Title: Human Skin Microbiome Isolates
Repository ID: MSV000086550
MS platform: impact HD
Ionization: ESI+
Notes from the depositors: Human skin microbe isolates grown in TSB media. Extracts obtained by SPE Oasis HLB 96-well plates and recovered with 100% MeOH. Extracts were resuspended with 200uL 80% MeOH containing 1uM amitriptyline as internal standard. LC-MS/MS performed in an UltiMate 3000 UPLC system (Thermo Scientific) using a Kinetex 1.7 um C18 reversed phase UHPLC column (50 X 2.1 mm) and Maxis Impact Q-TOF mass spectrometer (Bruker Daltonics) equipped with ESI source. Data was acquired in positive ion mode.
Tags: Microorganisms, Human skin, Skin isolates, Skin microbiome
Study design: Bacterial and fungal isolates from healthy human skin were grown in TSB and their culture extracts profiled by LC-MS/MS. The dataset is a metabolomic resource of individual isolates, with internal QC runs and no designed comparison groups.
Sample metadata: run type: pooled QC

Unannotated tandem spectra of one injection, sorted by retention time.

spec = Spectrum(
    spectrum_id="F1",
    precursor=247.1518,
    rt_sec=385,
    x=np.array([124.0611,148.0654,120.0540,83.0289,125.0628,165.0935,107.0323,155.0553,154.0505]),
    int=np.array([999,254,124,69,49,47,44,41,38])
)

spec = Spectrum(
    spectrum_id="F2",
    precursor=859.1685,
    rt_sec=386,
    x=np.array([859.1702,223.0500,460.9333]),
    int=np.array([999,19,15])
)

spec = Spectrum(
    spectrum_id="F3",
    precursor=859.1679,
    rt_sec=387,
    x=np.array([859.1709,184.8722,857.1802,80.9142]),
    int=np.array([999,22,22,20])
)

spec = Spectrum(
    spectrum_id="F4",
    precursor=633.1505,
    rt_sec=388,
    x=np.array([633.1502,357.0589,355.0603,223.0489,631.4809,301.0473,356.0626,225.0452,286.9959,299.0506,224.0511,358.0584,361.0139,284.9984,300.0491,360.0197,281.0360,373.0859,73.0139]),
    int=np.array([999,30,17,16,14,13,13,12,12,10,8,7,7,7,7,6,6,5,5])
)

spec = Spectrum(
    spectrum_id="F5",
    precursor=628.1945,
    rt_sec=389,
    x=np.array([355.0608,223.0469,299.0503,284.9973,356.0620,225.0272,359.0199,357.0587,281.0383,371.0924,266.9856,224.0475,300.0509,285.9981,341.0087,372.0942,360.0192,149.0219,429.0835,73.0146,297.0706,207.0140]),
    int=np.array([999,517,488,455,358,258,213,201,187,174,150,130,125,104,100,91,86,80,78,76,64,63])
)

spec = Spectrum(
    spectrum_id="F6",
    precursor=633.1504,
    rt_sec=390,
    x=np.array([633.1501,357.0593,355.0609,356.0612,223.0467,301.0484,299.0498,284.9972,225.0346,358.0593,286.9943,300.0510,285.9973,361.0190,224.0487,281.0393,227.0244,283.0368,226.0278,73.0142,359.0202,266.9860]),
    int=np.array([999,47,23,22,22,21,19,17,15,14,14,13,11,11,11,10,9,8,7,7,7,6])
)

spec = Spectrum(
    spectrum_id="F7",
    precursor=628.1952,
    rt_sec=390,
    x=np.array([355.0608,223.0470,299.0497,284.9973,356.0615,225.0270,359.0196,357.0586,281.0384,371.0921,266.9856,300.0511,224.0475,285.9972,341.0080,360.0193,73.0144,149.0220,429.0826,226.0268,301.0485,207.0147]),
    int=np.array([999,539,481,447,369,264,238,192,191,166,149,130,122,116,95,87,83,76,72,68,68,63])
)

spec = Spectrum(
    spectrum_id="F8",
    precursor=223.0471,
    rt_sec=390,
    x=np.array([208.9940,190.9819,207.0146,209.9948,191.9828,208.0157,196.9562,169.0139,151.0012,210.9915,73.0147,132.9887,192.9808,214.9695,189.0023,162.9484,180.9592,194.9765,178.9437,118.9712,170.9939,164.9662]),
    int=np.array([999,754,616,122,111,82,77,71,62,59,52,50,47,40,30,28,28,22,21,19,16,16])
)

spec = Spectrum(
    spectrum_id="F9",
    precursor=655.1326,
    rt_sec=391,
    x=np.array([467.0975,541.1183,211.0015,542.1186,468.0970,615.1368,285.0234,469.0964,543.1149,655.1320,355.0603,359.0478,136.9761,519.2545,616.1413,617.1363,212.0017,356.0584,299.0472,544.1187,393.0751,618.1368]),
    int=np.array([999,861,572,423,418,299,272,266,263,247,245,151,132,119,114,113,110,77,75,74,71,67])
)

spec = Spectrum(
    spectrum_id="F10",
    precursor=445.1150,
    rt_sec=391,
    x=np.array([359.0193,149.0218,225.0265,341.0092,167.0337,147.0426,73.0142,342.9900,361.0181,324.9756,360.0212,207.0149,342.0093,226.0268,299.0485,343.9869,150.0219,223.0462,284.9961,227.0257,325.9815,239.0787]),
    int=np.array([999,697,634,586,475,475,370,330,296,249,244,221,148,132,115,110,100,99,94,74,72,70])
)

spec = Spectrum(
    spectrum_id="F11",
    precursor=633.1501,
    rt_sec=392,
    x=np.array([633.1497,357.0587,355.0611,356.0615,223.0469,301.0480,299.0500,284.9976,286.9953,225.0415,225.0287,358.0589,300.0506,224.0477,361.0183,285.9982,73.0143,227.0246,281.0372,268.9825,266.9852,373.0914]),
    int=np.array([999,48,23,23,20,18,16,16,15,14,14,14,12,11,10,10,9,9,8,7,7,7])
)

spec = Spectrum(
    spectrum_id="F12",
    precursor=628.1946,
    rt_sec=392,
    x=np.array([355.0606,223.0470,299.0501,284.9973,356.0615,225.0267,359.0195,357.0591,281.0385,371.0928,266.9854,300.0509,285.9980,341.0083,224.0474,73.0142,429.0825,207.0144,149.0219,360.0200,301.0478,226.0274]),
    int=np.array([999,497,468,406,339,256,246,194,187,169,155,123,100,98,97,91,77,76,76,75,70,57])
)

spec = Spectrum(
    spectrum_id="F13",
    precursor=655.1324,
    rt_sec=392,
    x=np.array([467.0967,541.1179,211.0016,468.0969,542.1194,285.0256,543.1167,469.0978,615.1406,355.0610,655.1318,616.1382,136.9766,359.0481,212.0041,617.1340,433.0686,470.0961,239.0788,544.1197,393.0753,299.0516]),
    int=np.array([999,721,597,426,390,256,246,238,224,185,162,146,145,113,89,77,67,65,64,62,61,60])
)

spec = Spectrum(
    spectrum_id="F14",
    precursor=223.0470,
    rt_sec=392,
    x=np.array([208.9940,190.9818,207.0144,209.9951,208.0158,191.9829,210.9909,151.0018,169.0130,196.9567,192.9784,73.0141,189.0021,132.9895,162.9489,194.9787,214.9692,178.9452,180.9597,136.9838,164.9659,170.9930]),
    int=np.array([999,691,619,147,100,95,78,64,62,62,55,47,45,41,33,30,27,27,25,20,20,18])
)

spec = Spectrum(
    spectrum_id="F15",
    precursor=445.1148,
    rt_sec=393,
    x=np.array([359.0195,149.0219,167.0342,225.0262,341.0074,147.0425,73.0141,360.0203,342.9914,324.9763,207.0150,361.0171,342.0089,299.0509,226.0283,223.0478,150.0212,91.0276,284.9981,168.0362,227.0240,344.9864]),
    int=np.array([999,875,735,686,567,403,399,330,325,301,261,191,177,155,154,125,117,102,93,87,79,76])
)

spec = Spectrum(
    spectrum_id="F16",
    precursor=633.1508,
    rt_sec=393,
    x=np.array([633.1499,357.0596,355.0609,356.0616,223.0465,299.0505,301.0490,284.9972,286.9952,225.0322,285.9974,358.0579,300.0517,361.0185,224.0483,281.0376,73.0145,283.0358,268.9828,266.9846,359.0222,227.0242]),
    int=np.array([999,45,27,23,22,19,18,18,17,13,12,12,11,10,9,9,8,8,8,7,7,7])
)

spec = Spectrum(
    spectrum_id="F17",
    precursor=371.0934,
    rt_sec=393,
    x=np.array([284.9969,266.9854,299.0501,268.9656,73.0143,285.9976,281.0388,283.0194,286.9943,149.0217,267.9854,225.0274,300.0502,167.0354,250.9532,91.0283,269.9659,303.0097,284.0190,265.0078,169.0132,270.9622]),
    int=np.array([999,584,415,350,256,180,164,150,132,111,110,85,78,77,76,75,73,72,61,59,55,54])
)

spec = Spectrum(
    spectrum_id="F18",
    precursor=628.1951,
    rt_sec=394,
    x=np.array([355.0612,223.0473,299.0505,284.9975,356.0619,225.0271,359.0200,357.0590,281.0384,371.0932,266.9857,300.0511,224.0481,285.9978,341.0090,73.0144,360.0204,149.0216,301.0487,429.0827,207.0148,167.0344]),
    int=np.array([999,506,486,431,356,256,234,200,197,166,163,126,108,100,96,94,84,80,80,72,70,67])
)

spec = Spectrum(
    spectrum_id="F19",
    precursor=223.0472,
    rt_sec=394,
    x=np.array([208.9940,190.9821,207.0145,209.9947,208.0155,191.9818,210.9909,151.0015,169.0135,196.9570,192.9799,189.0025,132.9893,73.0144,214.9691,178.9462,194.9779,162.9486,180.9600,118.9714,91.0278,164.9643]),
    int=np.array([999,742,601,136,102,94,81,77,69,61,60,45,43,42,39,31,28,25,24,23,22,20])
)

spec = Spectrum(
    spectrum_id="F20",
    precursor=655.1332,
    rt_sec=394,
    x=np.array([467.0979,541.1180,211.0019,468.0988,542.1195,285.0263,469.0947,543.1167,615.1369,655.1316,136.9755,355.0606,616.1390,359.0475,299.0495,284.9980,239.0798,617.1342,356.0595,212.0029,433.0693,544.1147]),
    int=np.array([999,790,670,467,436,282,272,256,227,210,204,181,175,115,108,104,87,85,83,77,71,70])
)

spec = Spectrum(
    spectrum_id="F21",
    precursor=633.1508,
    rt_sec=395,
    x=np.array([633.1503,357.0594,223.0468,355.0614,356.0622,299.0506,284.9982,301.0479,286.9952,225.0331,300.0510,358.0605,224.0475,361.0169,285.9989,73.0141,266.9850,281.0390,227.0255,268.9833,373.0912,360.0193]),
    int=np.array([999,55,30,29,25,23,21,20,20,16,15,15,14,14,14,11,9,9,8,8,8,8])
)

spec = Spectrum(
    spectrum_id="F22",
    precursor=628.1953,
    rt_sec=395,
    x=np.array([355.0612,223.0469,299.0506,284.9971,356.0620,225.0270,359.0202,357.0593,281.0388,266.9859,371.0922,300.0507,285.9978,224.0477,73.0141,341.0085,360.0204,429.0831,149.0219,301.0488,286.9957,167.0343]),
    int=np.array([999,527,515,469,322,309,250,204,195,158,136,131,124,106,104,92,86,79,75,71,63,62])
)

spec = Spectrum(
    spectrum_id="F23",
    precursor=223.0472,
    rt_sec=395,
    x=np.array([208.9942,190.9820,207.0142,209.9940,169.0144,210.9915,208.0148,151.0013,196.9570,191.9817,73.0145,214.9679,189.0033,132.9896,192.9783,178.9449,194.9780,164.9658,162.9466,118.9714,136.9841,180.9608]),
    int=np.array([999,720,602,123,106,83,81,77,73,70,54,45,43,42,40,36,28,22,22,22,22,19])
)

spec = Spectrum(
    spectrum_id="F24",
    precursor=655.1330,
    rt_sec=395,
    x=np.array([467.0978,541.1166,211.0019,542.1214,468.1001,285.0255,469.0923,543.1144,355.0603,655.1330,615.1419,519.2578,136.9768,284.9961,299.0482,616.1416,239.0789,393.0749,149.0206,356.0630,544.1186,470.1006]),
    int=np.array([999,942,700,560,434,360,336,309,267,253,220,217,206,198,176,165,136,117,116,107,104,101])
)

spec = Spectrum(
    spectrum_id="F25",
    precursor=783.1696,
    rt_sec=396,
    x=np.array([783.1699,633.1490,634.1518,635.1503,223.0480,636.1581,299.0488,781.1873,637.1547,356.0606,224.0490,283.0369,355.0593,357.0577,359.0224,329.2334,519.2567,227.0263,655.1263,211.0001,225.0451,467.0984]),
    int=np.array([999,154,87,69,18,16,16,12,12,12,11,10,10,10,10,10,7,7,6,6,6,6])
)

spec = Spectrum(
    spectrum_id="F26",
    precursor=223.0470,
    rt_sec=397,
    x=np.array([208.9940,207.0156,190.9817,191.9812,196.9555,169.0121,209.9962,137.9401,208.0131,212.9897,210.9955,151.0030]),
    int=np.array([999,606,592,133,73,69,69,66,65,64,59,56])
)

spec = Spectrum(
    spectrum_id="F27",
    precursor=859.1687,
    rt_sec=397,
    x=np.array([859.1691,634.1453,633.1469,359.0296,857.1964,223.0489,259.1565,355.0589,635.1700,675.1037]),
    int=np.array([999,19,17,17,17,13,12,11,10,10])
)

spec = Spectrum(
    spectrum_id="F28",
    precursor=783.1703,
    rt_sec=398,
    x=np.array([783.1693,633.1516,355.0605,357.0577,634.1473,223.0470,635.1481,356.0611,358.0583,781.1938,284.9952,301.0490,361.0162,299.0533,359.0200,225.0273]),
    int=np.array([999,29,16,16,15,12,12,11,9,8,7,7,6,6,6,5])
)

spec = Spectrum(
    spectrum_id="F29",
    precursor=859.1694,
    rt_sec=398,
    x=np.array([859.1693,601.0828,676.1098,285.0261,675.1046,602.0945,101.0428,857.1869,415.0260,359.0138,841.1699,184.8689,635.1550,633.1553,634.1423,823.1407,478.9688]),
    int=np.array([999,39,23,22,19,17,16,14,13,13,13,12,12,11,11,10,10])
)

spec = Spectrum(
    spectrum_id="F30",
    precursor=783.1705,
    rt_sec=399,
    x=np.array([783.1704,633.1471,781.2029,357.0601,355.0604,223.0469,356.0644,299.0515,634.1550]),
    int=np.array([999,15,15,14,10,9,6,6,5])
)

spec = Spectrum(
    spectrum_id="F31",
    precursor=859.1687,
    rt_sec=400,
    x=np.array([859.1694,675.1058,857.1915,676.1070,601.1065,361.0276,210.9990,602.0916,355.0590,416.0284,543.1288,214.9500,633.1656,356.0585]),
    int=np.array([999,39,33,24,16,13,11,11,10,10,9,8,8,8])
)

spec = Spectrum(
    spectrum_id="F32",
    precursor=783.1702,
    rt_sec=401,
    x=np.array([783.1704,781.2101,357.0583,355.0598,633.1506,635.1493,223.0468]),
    int=np.array([999,18,17,12,8,6,5])
)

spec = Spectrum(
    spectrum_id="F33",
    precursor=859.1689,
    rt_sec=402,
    x=np.array([859.1694,857.1884,675.1120,676.1115,359.0225,413.2580,184.8731,167.0324,841.1389]),
    int=np.array([999,185,44,39,30,26,25,23,21])
)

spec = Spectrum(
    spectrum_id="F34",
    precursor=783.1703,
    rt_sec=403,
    x=np.array([783.1705,781.2029,355.0566,299.0513,393.2928,413.2631,356.0607,184.8693,633.1492,172.9592,766.1678,394.2912,634.1439,147.0420,431.0809,223.0487,359.0320,647.1621]),
    int=np.array([999,35,13,11,9,9,9,8,7,7,7,7,7,6,6,6,6,6])
)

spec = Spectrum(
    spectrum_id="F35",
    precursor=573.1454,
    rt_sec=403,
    x=np.array([573.1446,237.0622,239.0639,184.8698,238.0675,301.0508,283.0411,281.0399,357.0653,214.9522,128.9270,223.0467,300.0502,227.0260,358.0624,571.4158,571.4731,286.9980,104.9648,172.9592,299.0512,284.9957]),
    int=np.array([999,58,57,50,45,36,34,32,30,29,25,25,24,23,23,23,23,22,22,21,20,20])
)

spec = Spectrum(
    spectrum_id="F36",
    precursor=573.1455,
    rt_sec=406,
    x=np.array([573.1462,184.8685,571.4396,214.9490,228.9655,239.0612,301.0430,308.8712,570.3196,266.8813,226.9379,237.0627,172.9605]),
    int=np.array([999,199,80,73,63,63,62,61,61,59,56,56,54])
)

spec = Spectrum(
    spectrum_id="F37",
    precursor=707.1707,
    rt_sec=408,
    x=np.array([707.1708,357.0586,299.0492,356.0615,355.0621,360.0178,284.9959,286.9958,361.0143,300.0533,495.2610,431.0800,223.0460,301.0471,359.0191]),
    int=np.array([999,20,12,12,10,10,10,8,8,7,7,7,7,6,6])
)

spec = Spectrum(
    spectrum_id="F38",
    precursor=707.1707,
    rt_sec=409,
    x=np.array([707.1702,357.0595,355.0612,356.0618,299.0504,361.0166,223.0470,301.0477,284.9978,359.0191,300.0510,286.9948,358.0592,225.0306,224.0483,431.0830,360.0205,373.0871,281.0407,285.9978,73.0143]),
    int=np.array([999,29,22,20,16,15,14,13,10,10,9,9,8,8,7,7,7,6,6,5,5])
)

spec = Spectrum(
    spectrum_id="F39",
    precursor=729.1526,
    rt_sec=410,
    x=np.array([467.0974,541.1185,285.0252,468.0984,542.1207,469.0961,543.1174,685.4361,211.0019,359.0478,286.0260,686.4401,544.1189,470.0974,729.1518,136.9757,615.1368,287.0250,616.1371,360.0493,393.0739,617.1396]),
    int=np.array([999,733,568,431,403,258,247,157,128,112,108,87,85,70,70,52,49,45,44,37,28,28])
)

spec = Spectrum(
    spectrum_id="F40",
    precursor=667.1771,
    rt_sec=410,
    x=np.array([359.0199,341.0085,360.0204,225.0266,239.0795,355.0606,149.0217,284.9973,299.0493,429.0829,167.0343,361.0201,221.0675,342.0079,73.0143,343.0032,147.0414,207.0138,356.0610,226.0265,266.9860,240.0801]),
    int=np.array([999,389,341,321,266,261,252,236,194,183,177,175,151,130,113,102,95,89,85,76,70,65])
)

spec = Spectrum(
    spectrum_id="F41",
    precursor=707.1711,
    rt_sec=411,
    x=np.array([707.1707,357.0594,355.0609,356.0623,223.0477,299.0514,361.0181,301.0479,359.0198,284.9968,300.0508,286.9953,225.0296,431.0818,360.0215,358.0598,373.0895,224.0489,343.0085,281.0383,285.9983,283.0365]),
    int=np.array([999,31,24,19,15,14,13,13,10,10,10,9,9,8,8,8,7,7,7,6,6,6])
)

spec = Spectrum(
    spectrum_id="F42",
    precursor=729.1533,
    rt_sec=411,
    x=np.array([467.0976,541.1189,285.0261,468.0983,542.1192,543.1163,469.0959,359.0491,211.0022,685.4396,286.0268,544.1178,729.1540,615.1378,470.0983,686.4399,287.0227,136.9767,616.1404,393.0746,360.0512,617.1397]),
    int=np.array([999,766,512,444,388,242,233,129,126,109,106,83,79,64,57,55,54,51,49,30,28,26])
)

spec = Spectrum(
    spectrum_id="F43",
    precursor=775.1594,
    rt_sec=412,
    x=np.array([707.1709,467.0975,708.1710,541.1191,285.0255,709.1696,468.0981,542.1193,729.1524,543.1180,469.0966,710.1697,730.1540,286.0265,731.1514,211.0016,359.0491,544.1184,470.0963,615.1395,711.1665,287.0236]),
    int=np.array([999,863,684,682,605,517,384,368,237,230,221,196,158,135,128,112,104,74,66,66,65,62])
)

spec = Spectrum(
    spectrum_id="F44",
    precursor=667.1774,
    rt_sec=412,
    x=np.array([359.0202,341.0077,360.0200,225.0268,149.0222,355.0601,239.0796,284.9977,429.0816,299.0500,361.0182,167.0341,221.0681,342.0081,147.0426,73.0145,356.0624,430.0824,343.0002,266.9846,207.0147,281.0383]),
    int=np.array([999,418,340,325,275,274,251,230,201,196,189,182,140,125,123,123,110,98,89,86,81,76])
)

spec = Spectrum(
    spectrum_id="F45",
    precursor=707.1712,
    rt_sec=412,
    x=np.array([707.1707,357.0600,355.0608,356.0624,299.0514,223.0467,361.0187,301.0490,284.9973,359.0207,225.0413,224.0477,286.9953,360.0219,300.0514,431.0816,358.0602,281.0389,285.9984,343.0057,373.0909,283.0361]),
    int=np.array([999,28,19,16,15,15,12,10,9,9,9,9,8,8,7,7,7,7,7,6,6,5])
)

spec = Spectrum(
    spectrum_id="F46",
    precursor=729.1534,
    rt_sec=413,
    x=np.array([467.0977,541.1185,285.0256,468.0980,542.1195,469.0967,543.1171,211.0018,359.0476,286.0260,470.0956,729.1517,544.1177,615.1392,685.4348,136.9763,287.0238,616.1393,360.0494,686.4385,545.1152,617.1348]),
    int=np.array([999,801,524,447,374,249,244,115,106,106,73,73,69,58,54,51,50,32,30,28,27,25])
)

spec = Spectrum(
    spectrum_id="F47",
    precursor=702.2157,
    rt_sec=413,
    x=np.array([355.0612,299.0506,359.0202,223.0474,356.0618,284.9973,429.0832,225.0274,357.0592,371.0930,341.0086,281.0388,360.0205,300.0509,266.9854,430.0840,149.0220,224.0476,285.9976,297.0707,361.0183,167.0346]),
    int=np.array([999,454,439,407,354,302,208,198,196,189,178,170,138,125,114,91,90,90,88,86,76,71])
)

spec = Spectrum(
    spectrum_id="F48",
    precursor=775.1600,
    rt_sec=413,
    x=np.array([707.1706,467.0978,541.1190,708.1711,285.0258,709.1693,468.0984,542.1194,543.1177,469.0963,729.1526,710.1699,730.1536,286.0272,211.0020,731.1516,359.0489,544.1179,711.1686,287.0238,470.0961,615.1396]),
    int=np.array([999,915,725,721,640,539,401,342,242,229,229,224,159,134,120,118,114,80,72,65,65,48])
)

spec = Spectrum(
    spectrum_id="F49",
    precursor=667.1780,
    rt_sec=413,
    x=np.array([359.0200,341.0088,360.0196,225.0264,355.0609,239.0798,149.0221,284.9970,429.0825,167.0340,299.0509,361.0178,221.0676,73.0144,342.0084,147.0429,343.0009,356.0618,266.9852,281.0373,430.0835,207.0145]),
    int=np.array([999,447,338,308,272,269,253,245,207,202,198,182,149,131,115,110,97,86,75,74,74,70])
)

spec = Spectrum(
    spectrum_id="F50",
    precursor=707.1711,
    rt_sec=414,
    x=np.array([707.1707,357.0596,355.0611,356.0625,299.0508,223.0475,361.0185,301.0492,300.0508,284.9982,359.0193,358.0608,286.9954,360.0202,431.0814,225.0391,281.0396,224.0486,343.0053,373.0910,285.9978,73.0139]),
    int=np.array([999,34,24,21,18,16,14,14,12,11,11,10,10,9,9,9,8,8,7,7,7,6])
)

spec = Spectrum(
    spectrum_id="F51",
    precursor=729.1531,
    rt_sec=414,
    x=np.array([467.0973,541.1185,285.0260,468.0988,542.1196,543.1169,469.0962,211.0017,286.0264,359.0481,729.1519,544.1179,470.0976,615.1400,685.4382,287.0228,136.9764,616.1438,393.0748,686.4387,360.0478,617.1415]),
    int=np.array([999,778,554,435,400,280,268,123,116,99,86,76,65,62,55,55,48,39,37,33,30,24])
)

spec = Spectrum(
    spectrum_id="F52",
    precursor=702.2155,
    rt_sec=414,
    x=np.array([355.0613,299.0507,359.0201,223.0472,356.0622,284.9976,429.0830,371.0929,281.0387,341.0084,225.0272,357.0596,360.0211,300.0508,266.9857,149.0222,297.0702,73.0142,430.0829,224.0480,361.0188,167.0345]),
    int=np.array([999,467,439,430,359,296,209,202,195,187,185,181,136,135,114,104,89,87,87,83,81,77])
)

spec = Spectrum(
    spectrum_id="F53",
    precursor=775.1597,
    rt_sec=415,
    x=np.array([707.1708,467.0981,541.1189,708.1721,285.0257,709.1688,468.0988,542.1199,469.0962,543.1180,729.1535,710.1691,730.1534,286.0267,731.1506,359.0482,211.0023,711.1680,470.0981,544.1176,287.0243,615.1411]),
    int=np.array([999,870,702,674,624,524,416,360,246,235,227,208,161,124,122,113,112,70,68,66,65,61])
)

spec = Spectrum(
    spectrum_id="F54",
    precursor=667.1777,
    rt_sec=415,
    x=np.array([359.0200,341.0091,360.0204,225.0269,355.0616,149.0217,239.0796,284.9971,167.0346,299.0499,429.0828,361.0179,221.0677,73.0142,342.0099,147.0422,356.0613,343.0016,430.0824,266.9860,207.0148,281.0388]),
    int=np.array([999,380,330,286,262,220,216,210,206,190,185,162,131,115,115,108,98,91,77,76,72,64])
)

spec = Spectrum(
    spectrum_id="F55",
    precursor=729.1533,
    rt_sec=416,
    x=np.array([467.0977,541.1183,285.0255,468.0984,542.1196,469.0955,543.1181,685.4373,286.0263,211.0016,359.0472,686.4418,729.1543,136.9761,470.0958,544.1164,615.1414,287.0235,360.0468,616.1402,545.1180,690.1572]),
    int=np.array([999,794,521,451,398,281,268,139,132,130,118,107,74,69,67,65,65,46,43,30,27,26])
)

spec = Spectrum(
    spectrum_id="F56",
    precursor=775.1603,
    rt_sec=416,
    x=np.array([707.1712,467.0977,708.1710,541.1193,285.0254,709.1698,542.1178,468.0976,469.0961,543.1178,729.1529,710.1669,730.1544,211.0015,359.0500,286.0246,731.1514,544.1164,711.1636,615.1398,470.0964,287.0235]),
    int=np.array([999,834,749,673,566,493,382,379,227,208,198,184,142,135,115,109,108,87,71,70,67,58])
)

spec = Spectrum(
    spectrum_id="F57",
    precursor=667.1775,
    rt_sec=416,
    x=np.array([359.0195,341.0088,225.0267,360.0205,355.0596,299.0504,239.0792,149.0204,361.0178,284.9974,73.0147,429.0824,167.0348,221.0675,147.0427,300.0515,356.0638,519.2591,207.0137,342.0103,266.9868,430.0814]),
    int=np.array([999,356,336,299,279,271,268,239,211,196,182,173,164,157,141,135,119,117,116,116,109,101])
)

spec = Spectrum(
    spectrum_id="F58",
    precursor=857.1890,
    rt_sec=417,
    x=np.array([857.1896,707.1712,708.1710,709.1704,710.1653,855.2184,355.0613,285.0254,356.0593,300.0489,467.1004,730.1691,711.1813,729.1544,357.0633,223.0503,468.1007,731.1560,541.1196,361.0191,301.0475,542.1083]),
    int=np.array([999,85,56,51,19,14,11,10,10,9,8,7,7,7,7,7,7,6,6,6,5,5])
)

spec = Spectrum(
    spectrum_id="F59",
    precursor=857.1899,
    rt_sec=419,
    x=np.array([857.1884,707.1670,855.2166,708.1696,710.1702,709.1687,356.0629,355.0621,299.0472,357.0563,360.0217,467.0954,284.9985]),
    int=np.array([999,33,19,19,16,15,15,14,8,7,6,6,6])
)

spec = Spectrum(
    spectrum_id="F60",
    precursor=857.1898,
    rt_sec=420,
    x=np.array([857.1896,855.2202,707.1745,708.1638,355.0597,356.0646,357.0580,359.0213,223.0483,430.0769,300.0516,709.1757,839.1894]),
    int=np.array([999,24,20,14,14,13,9,6,6,6,5,5,5])
)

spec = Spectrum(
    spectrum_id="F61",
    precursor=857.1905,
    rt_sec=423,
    x=np.array([857.1898,855.2206,707.1746,708.1703,184.8680,240.9533,214.9480,721.1881,709.1721,357.0563,355.0591,710.1646,649.1716,854.4652]),
    int=np.array([999,61,30,20,16,15,12,12,12,12,11,10,8,8])
)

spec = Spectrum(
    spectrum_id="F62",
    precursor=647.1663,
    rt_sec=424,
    x=np.array([647.1659,357.0576,237.0633,239.0628,238.0667,284.9946,299.0519,355.0622,184.8698,358.0614,301.0474,286.0013,361.0242,286.9993,519.2545,359.0192,645.4935,374.0854,266.8759,266.9874,356.0646,587.5446]),
    int=np.array([999,102,48,46,38,37,30,30,30,27,27,22,22,22,19,18,15,15,14,13,13,12])
)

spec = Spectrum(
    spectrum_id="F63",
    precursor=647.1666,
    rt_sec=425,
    x=np.array([647.1662,237.0631,357.0589,299.0508,355.0591,356.0610,239.0633,238.0665,301.0477,223.0456,284.9956,361.0194,184.8714,286.9946,359.0208,373.0927,300.0541,286.0008,283.0383,360.0252,645.4879,227.0260]),
    int=np.array([999,74,61,44,44,43,41,34,29,27,26,25,23,23,23,22,21,17,15,15,14,14])
)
